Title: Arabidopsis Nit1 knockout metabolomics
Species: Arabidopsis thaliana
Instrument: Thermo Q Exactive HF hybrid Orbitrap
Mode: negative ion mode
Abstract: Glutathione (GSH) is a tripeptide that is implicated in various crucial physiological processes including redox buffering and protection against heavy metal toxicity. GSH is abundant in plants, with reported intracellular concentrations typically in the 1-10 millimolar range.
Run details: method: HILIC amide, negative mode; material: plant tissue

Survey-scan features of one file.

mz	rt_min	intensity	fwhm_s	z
325.114	5.53	3.1e5	5	-
287.077	5.53	2.5e5	4	-
140.009	5.53	2.4e5	3	-
250.072	5.54	5.2e5	3	1
158.033	5.54	3.7e5	3	-
338.953	5.56	2.6e5	5	-
405.177	5.56	3.7e5	2	1
339.185	5.56	3.5e5	6	-
147.029	5.56	3.4e5	14	-
319.067	5.57	1.8e6	3	1
101.023	5.57	5.8e5	5	-
338.089	5.57	3.3e5	5	-
129.018	5.58	3.0e6	3	-
211.024	5.58	2.4e6	4	1
241.035	5.58	3.6e5	5	1
440.024	5.58	2.7e5	7	1
315.109	5.59	3.4e5	4	1
83.013	5.59	3.1e5	9	-
356.084	5.59	3.4e5	4	-
99.008	5.61	3.1e6	4	-
275.152	5.61	1.3e6	4	1
112.984	5.61	3.7e5	7	-
339.053	5.61	3.5e5	3	-
299.090	5.61	3.1e5	3	-
129.018	5.62	3.2e6	8	-
111.008	5.62	1.8e6	14	-
347.026	5.62	9.6e5	11	-
72.992	5.62	3.1e5	9	-
326.109	5.62	2.7e5	4	-
99.008	5.63	3.2e6	14	-
209.066	5.63	3.6e5	4	-
474.148	5.63	2.5e5	5	-
489.152	5.63	7.5e5	3	1
132.867	5.63	6.6e5	8	-
351.166	5.63	6.2e5	3	1
134.864	5.64	4.0e5	11	-
535.146	5.65	4.0e5	4	1
208.985	5.65	3.2e5	11	-
146.965	5.65	2.9e5	9	-
537.199	5.65	2.5e5	4	-
